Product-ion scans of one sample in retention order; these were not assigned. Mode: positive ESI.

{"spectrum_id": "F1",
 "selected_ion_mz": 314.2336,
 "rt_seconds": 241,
 "mz": [314.236, 85.036, 149.064, 255.161, 144.107, 153.133, 312.218, 175.061, 86.039, 282.183],
 "ab": [1.000, 0.408, 0.128, 0.075, 0.069, 0.048, 0.033, 0.029, 0.028, 0.027]}

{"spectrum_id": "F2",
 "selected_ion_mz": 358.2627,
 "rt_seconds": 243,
 "mz": [358.257, 137.137, 95.089, 82.072, 241.108, 341.196, 138.144, 266.943, 251.100, 301.939],
 "ab": [1.000, 0.207, 0.168, 0.098, 0.098, 0.098, 0.091, 0.091, 0.088, 0.085]}

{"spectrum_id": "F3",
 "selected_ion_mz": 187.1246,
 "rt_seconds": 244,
 "mz": [187.124, 175.123, 145.000, 181.960, 145.017, 181.132, 154.081, 138.037, 183.022, 135.945],
 "ab": [1.000, 0.167, 0.151, 0.151, 0.148, 0.120, 0.089, 0.086, 0.080, 0.074]}

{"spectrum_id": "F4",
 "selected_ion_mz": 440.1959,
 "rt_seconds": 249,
 "mz": [177.060, 308.073, 145.034, 351.088, 117.041, 95.096, 165.072, 345.074, 98.993, 178.065],
 "ab": [1.000, 0.310, 0.299, 0.214, 0.133, 0.113, 0.113, 0.104, 0.099, 0.096]}

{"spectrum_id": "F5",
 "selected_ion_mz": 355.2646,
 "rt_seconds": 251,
 "mz": [355.268, 81.078, 159.121, 249.993, 145.109, 167.113, 205.101, 311.989, 101.067, 149.142],
 "ab": [1.000, 0.205, 0.189, 0.149, 0.134, 0.127, 0.121, 0.109, 0.102, 0.099]}

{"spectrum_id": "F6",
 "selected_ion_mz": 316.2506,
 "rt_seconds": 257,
 "mz": [316.252, 85.036, 257.180, 149.067, 144.110, 84.932, 257.151, 286.034, 86.039],
 "ab": [1.000, 0.481, 0.068, 0.054, 0.031, 0.027, 0.023, 0.023, 0.020]}

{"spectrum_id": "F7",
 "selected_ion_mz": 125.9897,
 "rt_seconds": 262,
 "mz": [84.968, 115.970, 101.027],
 "ab": [1.000, 0.065, 0.055]}

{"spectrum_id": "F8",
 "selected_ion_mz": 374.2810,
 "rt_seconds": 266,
 "mz": [355.263, 159.121, 255.211, 99.049, 119.088, 374.282, 337.252, 356.259, 147.119, 81.078],
 "ab": [1.000, 0.277, 0.164, 0.161, 0.156, 0.156, 0.153, 0.148, 0.121, 0.111]}

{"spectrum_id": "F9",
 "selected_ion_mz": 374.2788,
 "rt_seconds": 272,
 "mz": [355.265, 356.268, 374.278, 239.182, 245.156, 213.168, 273.186, 199.153, 145.105, 159.122],
 "ab": [1.000, 0.286, 0.090, 0.089, 0.082, 0.068, 0.058, 0.055, 0.055, 0.050]}

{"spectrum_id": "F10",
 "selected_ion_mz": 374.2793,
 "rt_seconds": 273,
 "mz": [355.265, 356.269, 239.182, 374.279, 254.207, 245.157, 213.167, 199.152, 337.253, 159.122],
 "ab": [1.000, 0.266, 0.093, 0.082, 0.074, 0.073, 0.063, 0.054, 0.053, 0.052]}

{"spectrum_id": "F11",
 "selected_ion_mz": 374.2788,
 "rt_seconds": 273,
 "mz": [355.266, 356.268, 239.184, 337.255, 374.277, 159.122, 245.157, 213.165, 254.208, 145.106],
 "ab": [1.000, 0.333, 0.118, 0.118, 0.117, 0.103, 0.092, 0.083, 0.082, 0.064]}

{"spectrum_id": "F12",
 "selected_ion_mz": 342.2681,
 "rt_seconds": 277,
 "mz": [240.234, 342.264, 85.036, 301.170, 283.187, 163.154, 122.033, 151.943, 159.121, 160.053],
 "ab": [1.000, 0.613, 0.459, 0.176, 0.126, 0.120, 0.107, 0.094, 0.094, 0.094]}

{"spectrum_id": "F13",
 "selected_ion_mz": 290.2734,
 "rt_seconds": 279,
 "mz": [290.271, 159.029, 242.246, 251.892, 242.147, 251.055, 95.097, 270.911, 288.253, 171.000],
 "ab": [1.000, 0.170, 0.137, 0.107, 0.097, 0.077, 0.063, 0.060, 0.057, 0.053]}

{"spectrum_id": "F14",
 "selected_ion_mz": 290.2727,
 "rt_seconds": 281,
 "mz": [290.272, 288.249, 238.119, 118.005, 262.158, 277.166, 118.094, 229.970, 237.028, 150.979],
 "ab": [1.000, 0.102, 0.094, 0.086, 0.080, 0.078, 0.072, 0.066, 0.066, 0.064]}

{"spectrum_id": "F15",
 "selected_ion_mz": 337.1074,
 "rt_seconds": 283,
 "mz": [337.111, 249.044, 294.992, 119.093, 335.221, 201.085, 132.935, 251.147, 288.103, 175.864],
 "ab": [1.000, 0.080, 0.080, 0.077, 0.077, 0.066, 0.064, 0.064, 0.058, 0.052]}

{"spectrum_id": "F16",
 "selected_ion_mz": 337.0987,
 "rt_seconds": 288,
 "mz": [105.877, 308.914, 104.078, 196.954, 215.136, 288.960, 221.158, 167.071, 186.928, 187.011],
 "ab": [1.000, 0.941, 0.853, 0.795, 0.677, 0.677, 0.618, 0.559, 0.559, 0.530]}

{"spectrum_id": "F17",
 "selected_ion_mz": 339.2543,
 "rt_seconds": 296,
 "mz": [339.252, 337.110, 233.975, 199.074, 337.224, 215.069, 318.059, 320.965, 331.215, 314.978],
 "ab": [1.000, 0.605, 0.089, 0.082, 0.082, 0.076, 0.076, 0.071, 0.066, 0.063]}

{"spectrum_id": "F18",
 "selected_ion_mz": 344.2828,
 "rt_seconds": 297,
 "mz": [344.285, 85.036, 163.079, 183.179, 325.260, 122.035, 143.072, 77.009, 315.157, 132.008],
 "ab": [1.000, 0.191, 0.151, 0.113, 0.113, 0.084, 0.065, 0.063, 0.063, 0.059]}

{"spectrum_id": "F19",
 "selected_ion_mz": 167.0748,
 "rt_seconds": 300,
 "mz": [84.968, 144.000, 102.977, 162.011, 149.065, 167.076, 152.090, 95.057, 97.995, 85.969],
 "ab": [1.000, 0.337, 0.195, 0.133, 0.099, 0.089, 0.079, 0.076, 0.069, 0.067]}

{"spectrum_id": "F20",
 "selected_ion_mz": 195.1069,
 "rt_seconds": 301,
 "mz": [167.075, 195.107, 95.056, 121.036, 135.051, 149.069, 173.089, 170.946, 96.061, 151.048],
 "ab": [1.000, 0.603, 0.306, 0.197, 0.197, 0.090, 0.090, 0.077, 0.068, 0.068]}

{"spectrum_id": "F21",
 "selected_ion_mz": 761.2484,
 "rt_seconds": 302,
 "mz": [299.141, 475.172, 476.172, 300.145, 297.128, 477.180, 585.258, 241.139, 239.119, 257.132],
 "ab": [1.000, 0.796, 0.208, 0.196, 0.053, 0.052, 0.049, 0.048, 0.045, 0.042]}

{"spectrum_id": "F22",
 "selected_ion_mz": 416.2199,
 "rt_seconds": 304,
 "mz": [119.091, 135.085, 84.951, 120.096, 374.047, 90.984, 356.227, 118.075, 329.161, 107.090],
 "ab": [1.000, 0.138, 0.115, 0.099, 0.089, 0.069, 0.069, 0.067, 0.064, 0.062]}

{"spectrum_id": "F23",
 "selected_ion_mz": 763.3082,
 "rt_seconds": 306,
 "mz": [299.142, 475.173, 476.177, 300.145, 761.305, 241.138, 271.149, 239.123, 477.173, 475.111],
 "ab": [1.000, 0.793, 0.187, 0.143, 0.119, 0.117, 0.065, 0.051, 0.049, 0.048]}

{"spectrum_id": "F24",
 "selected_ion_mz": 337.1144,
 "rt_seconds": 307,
 "mz": [116.074, 248.726, 306.118, 285.109, 313.179, 201.048, 222.952, 196.920, 169.053, 110.077],
 "ab": [1.000, 1.000, 0.949, 0.821, 0.821, 0.769, 0.769, 0.718, 0.666, 0.615]}

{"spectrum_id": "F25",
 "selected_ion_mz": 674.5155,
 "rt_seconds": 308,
 "mz": [276.137, 429.072, 548.528, 611.032, 383.452, 447.166, 99.053, 530.768, 378.995, 491.132],
 "ab": [1.000, 0.727, 0.682, 0.682, 0.659, 0.659, 0.614, 0.614, 0.591, 0.591]}

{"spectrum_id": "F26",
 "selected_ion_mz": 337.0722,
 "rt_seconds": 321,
 "mz": [147.124, 335.221, 272.727, 311.149, 319.195, 277.183, 136.925, 172.090, 289.137, 137.069],
 "ab": [1.000, 1.000, 0.857, 0.743, 0.743, 0.629, 0.600, 0.600, 0.600, 0.571]}

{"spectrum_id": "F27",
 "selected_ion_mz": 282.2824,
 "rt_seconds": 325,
 "mz": [282.282, 252.276, 107.093, 88.047, 211.216, 261.940, 181.160, 79.061, 83.094, 264.268],
 "ab": [1.000, 0.184, 0.101, 0.086, 0.086, 0.080, 0.075, 0.069, 0.069, 0.066]}

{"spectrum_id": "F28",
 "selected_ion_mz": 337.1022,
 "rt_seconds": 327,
 "mz": [337.104, 181.082, 221.882, 187.047, 206.004, 334.239, 204.940, 219.021, 125.027, 192.903],
 "ab": [1.000, 0.094, 0.088, 0.085, 0.082, 0.073, 0.067, 0.067, 0.064, 0.064]}

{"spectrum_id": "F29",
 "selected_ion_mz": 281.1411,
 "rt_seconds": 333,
 "mz": [279.241, 133.070, 277.915, 131.076, 85.028, 121.110, 149.031, 189.129, 215.984, 263.237],
 "ab": [1.000, 0.971, 0.912, 0.853, 0.824, 0.824, 0.735, 0.735, 0.706, 0.706]}

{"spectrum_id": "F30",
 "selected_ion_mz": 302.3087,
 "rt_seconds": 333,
 "mz": [282.283, 283.283, 302.311, 252.269, 264.274, 265.280, 284.301, 300.294, 288.086, 128.904],
 "ab": [1.000, 0.460, 0.122, 0.118, 0.098, 0.091, 0.089, 0.078, 0.076, 0.069]}

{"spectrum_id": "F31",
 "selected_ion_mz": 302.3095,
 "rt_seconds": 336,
 "mz": [282.282, 264.276, 284.295, 300.290, 283.291, 272.080, 237.939, 252.269, 266.272, 81.076],
 "ab": [1.000, 0.172, 0.164, 0.121, 0.107, 0.068, 0.066, 0.062, 0.058, 0.057]}

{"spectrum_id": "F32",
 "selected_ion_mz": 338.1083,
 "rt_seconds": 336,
 "mz": [338.112, 248.982, 322.242, 155.094, 151.075, 126.143, 195.036, 263.950, 266.873, 230.959],
 "ab": [1.000, 0.569, 0.569, 0.549, 0.530, 0.510, 0.510, 0.490, 0.490, 0.412]}

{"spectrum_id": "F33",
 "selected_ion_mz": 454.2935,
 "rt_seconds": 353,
 "mz": [313.280, 454.299, 436.281, 314.286, 282.280, 423.477, 411.046, 277.178, 393.240, 202.015],
 "ab": [1.000, 0.834, 0.399, 0.228, 0.166, 0.124, 0.107, 0.096, 0.096, 0.087]}

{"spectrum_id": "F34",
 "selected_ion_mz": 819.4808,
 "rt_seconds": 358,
 "mz": [421.232, 422.235, 184.076, 321.144, 315.093, 146.986, 815.711, 268.103, 321.014, 519.190],
 "ab": [1.000, 0.476, 0.403, 0.137, 0.123, 0.106, 0.104, 0.087, 0.087, 0.087]}

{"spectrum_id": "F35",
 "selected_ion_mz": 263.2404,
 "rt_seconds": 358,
 "mz": [263.242, 245.229, 119.090, 165.167, 147.130, 151.160, 179.185, 246.231, 81.073, 133.110],
 "ab": [1.000, 0.679, 0.118, 0.112, 0.109, 0.106, 0.103, 0.103, 0.100, 0.100]}

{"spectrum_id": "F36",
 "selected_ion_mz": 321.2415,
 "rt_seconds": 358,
 "mz": [321.239, 319.234, 263.239, 169.026, 111.032, 219.207, 139.158, 156.038, 286.319, 136.015],
 "ab": [1.000, 0.101, 0.078, 0.068, 0.064, 0.064, 0.062, 0.060, 0.056, 0.054]}

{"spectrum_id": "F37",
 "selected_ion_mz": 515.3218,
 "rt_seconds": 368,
 "mz": [515.320, 313.267, 459.241, 104.113, 163.107, 460.256, 478.324, 513.146, 434.979, 513.810],
 "ab": [1.000, 0.133, 0.089, 0.083, 0.078, 0.072, 0.072, 0.070, 0.068, 0.065]}

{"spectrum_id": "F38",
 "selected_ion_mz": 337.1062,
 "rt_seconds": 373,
 "mz": [337.109, 331.223, 270.955, 335.224, 321.200, 264.248, 318.180, 135.120, 291.911, 205.016],
 "ab": [1.000, 0.124, 0.084, 0.066, 0.063, 0.061, 0.061, 0.055, 0.055, 0.053]}

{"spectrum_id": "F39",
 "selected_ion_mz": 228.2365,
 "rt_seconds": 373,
 "mz": [228.235, 90.983, 184.124, 201.952, 141.005, 169.102, 181.953, 80.954, 137.023, 188.922],
 "ab": [1.000, 0.165, 0.064, 0.049, 0.048, 0.048, 0.048, 0.046, 0.046, 0.046]}

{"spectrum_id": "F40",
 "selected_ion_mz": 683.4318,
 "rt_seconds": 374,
 "mz": [683.435, 597.325, 541.555, 581.975, 86.105, 681.508, 284.902, 107.089, 590.760, 194.094],
 "ab": [1.000, 0.100, 0.061, 0.054, 0.053, 0.053, 0.050, 0.047, 0.047, 0.045]}

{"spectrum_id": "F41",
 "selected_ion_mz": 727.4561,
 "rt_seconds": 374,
 "mz": [727.461, 171.068, 641.351, 199.098, 668.353, 669.981, 667.295, 200.107, 538.004, 170.103],
 "ab": [1.000, 0.070, 0.063, 0.058, 0.055, 0.055, 0.051, 0.049, 0.049, 0.048]}

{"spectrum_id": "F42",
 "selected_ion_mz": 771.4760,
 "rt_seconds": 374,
 "mz": [692.356, 769.752, 685.245, 733.070, 224.920, 603.714, 694.543, 300.146, 726.458, 179.179],
 "ab": [1.000, 0.941, 0.912, 0.912, 0.883, 0.883, 0.883, 0.824, 0.824, 0.794]}

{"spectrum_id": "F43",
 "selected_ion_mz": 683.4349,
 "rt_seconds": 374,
 "mz": [683.436, 597.334, 598.330, 575.945, 661.690, 339.115, 593.094, 218.962, 538.517, 218.154],
 "ab": [1.000, 0.057, 0.049, 0.039, 0.038, 0.028, 0.028, 0.026, 0.024, 0.023]}

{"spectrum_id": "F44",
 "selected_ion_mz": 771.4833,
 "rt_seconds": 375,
 "mz": [771.486, 602.532, 732.169, 273.220, 507.288, 170.096, 271.165, 307.165, 120.004, 165.046],
 "ab": [1.000, 0.082, 0.082, 0.071, 0.071, 0.064, 0.062, 0.060, 0.058, 0.055]}

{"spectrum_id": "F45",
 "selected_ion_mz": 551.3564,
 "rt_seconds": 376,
 "mz": [551.357, 287.149, 548.300, 453.839, 184.078, 314.927, 111.083, 200.103, 196.040, 288.159],
 "ab": [1.000, 0.062, 0.061, 0.049, 0.041, 0.040, 0.033, 0.032, 0.030, 0.030]}

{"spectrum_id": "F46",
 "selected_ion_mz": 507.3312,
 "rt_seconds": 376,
 "mz": [507.329, 142.030, 421.218, 369.354, 161.137, 487.074, 328.014, 461.052, 367.337, 119.089],
 "ab": [1.000, 0.396, 0.129, 0.095, 0.085, 0.083, 0.071, 0.069, 0.065, 0.061]}

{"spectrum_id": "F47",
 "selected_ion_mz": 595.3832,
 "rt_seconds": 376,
 "mz": [595.383, 313.156, 469.237, 413.310, 426.739, 225.096, 299.000, 331.208, 508.010, 347.174],
 "ab": [1.000, 0.047, 0.033, 0.026, 0.023, 0.022, 0.022, 0.021, 0.021, 0.020]}

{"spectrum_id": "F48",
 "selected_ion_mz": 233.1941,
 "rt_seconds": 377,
 "mz": [233.193, 210.133, 217.162, 221.157, 123.111, 231.135, 227.068, 149.971, 195.084, 188.116],
 "ab": [1.000, 0.176, 0.150, 0.100, 0.084, 0.079, 0.071, 0.068, 0.063, 0.061]}

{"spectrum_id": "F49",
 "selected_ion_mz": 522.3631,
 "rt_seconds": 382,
 "mz": [522.358, 184.080, 104.113, 341.308, 125.006, 185.081, 504.346, 339.291, 348.365, 239.127],
 "ab": [1.000, 0.459, 0.269, 0.129, 0.090, 0.075, 0.064, 0.061, 0.059, 0.050]}

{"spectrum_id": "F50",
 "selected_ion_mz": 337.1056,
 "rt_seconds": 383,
 "mz": [337.106, 313.210, 335.223, 238.010, 226.045, 176.942, 203.149, 250.939, 331.223, 317.204],
 "ab": [1.000, 0.149, 0.111, 0.079, 0.070, 0.067, 0.067, 0.064, 0.061, 0.052]}

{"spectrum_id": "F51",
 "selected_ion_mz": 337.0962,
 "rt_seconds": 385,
 "mz": [246.047, 109.039, 313.221, 321.311, 184.076, 129.003, 164.880, 215.906, 285.776, 263.046],
 "ab": [1.000, 0.854, 0.854, 0.854, 0.805, 0.707, 0.707, 0.683, 0.610, 0.561]}

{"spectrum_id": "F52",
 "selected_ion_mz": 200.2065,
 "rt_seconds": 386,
 "mz": [200.206, 158.977, 187.120, 76.935, 107.058, 182.916, 192.991, 126.058, 137.013, 74.939],
 "ab": [1.000, 0.128, 0.097, 0.094, 0.089, 0.089, 0.083, 0.072, 0.072, 0.064]}

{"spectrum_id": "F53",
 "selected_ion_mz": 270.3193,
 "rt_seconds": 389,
 "mz": [270.319, 262.723, 247.054, 123.124, 248.115, 80.951, 158.014, 152.995, 232.944, 238.103],
 "ab": [1.000, 0.114, 0.086, 0.083, 0.083, 0.076, 0.076, 0.069, 0.059, 0.059]}

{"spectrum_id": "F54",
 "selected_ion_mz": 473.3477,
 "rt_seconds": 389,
 "mz": [473.347, 405.264, 304.168, 250.957, 471.254, 385.210, 399.028, 89.065, 194.194, 204.155],
 "ab": [1.000, 0.119, 0.108, 0.097, 0.095, 0.092, 0.092, 0.076, 0.073, 0.073]}

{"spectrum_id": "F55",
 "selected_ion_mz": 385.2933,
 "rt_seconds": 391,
 "mz": [385.293, 83.059, 152.191, 252.992, 367.246, 113.136, 226.989, 185.003, 332.222, 284.188],
 "ab": [1.000, 0.092, 0.086, 0.086, 0.083, 0.080, 0.077, 0.074, 0.074, 0.068]}

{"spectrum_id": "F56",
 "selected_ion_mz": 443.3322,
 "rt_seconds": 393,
 "mz": [443.337, 441.798, 389.761, 378.658, 400.486, 380.243, 137.011, 422.003, 143.007, 441.377],
 "ab": [1.000, 0.117, 0.110, 0.104, 0.104, 0.090, 0.087, 0.084, 0.080, 0.080]}

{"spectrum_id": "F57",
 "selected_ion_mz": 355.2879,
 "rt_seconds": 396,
 "mz": [355.284, 331.313, 313.288, 353.274, 131.097, 338.344, 114.083, 288.924, 97.108, 167.079],
 "ab": [1.000, 0.212, 0.080, 0.073, 0.069, 0.052, 0.050, 0.047, 0.042, 0.042]}

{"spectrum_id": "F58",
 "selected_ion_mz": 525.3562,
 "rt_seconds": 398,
 "mz": [525.353, 341.304, 88.045, 354.299, 327.212, 421.269, 455.950, 509.307, 459.297, 360.279],
 "ab": [1.000, 0.374, 0.253, 0.143, 0.104, 0.102, 0.099, 0.093, 0.091, 0.088]}

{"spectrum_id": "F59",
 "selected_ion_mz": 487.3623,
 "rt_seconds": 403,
 "mz": [487.356, 313.275, 314.280, 337.205, 440.853, 349.001, 311.684, 472.280, 375.132, 299.145],
 "ab": [1.000, 0.192, 0.182, 0.073, 0.070, 0.062, 0.060, 0.058, 0.056, 0.053]}

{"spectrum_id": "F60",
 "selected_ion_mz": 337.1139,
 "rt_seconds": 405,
 "mz": [216.078, 230.089, 188.086, 331.215, 316.997, 306.924, 252.809, 277.146, 335.293, 207.023],
 "ab": [1.000, 1.000, 0.906, 0.781, 0.688, 0.656, 0.625, 0.594, 0.594, 0.531]}

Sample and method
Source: Homo sapiens
Acquired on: impact
Study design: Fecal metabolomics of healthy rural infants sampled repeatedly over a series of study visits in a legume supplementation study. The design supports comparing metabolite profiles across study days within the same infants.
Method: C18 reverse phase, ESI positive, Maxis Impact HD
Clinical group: healthy
Time: day 2
Material: feces
Extract: ethanol-water (9:1)
Title: Malawi Legume Study
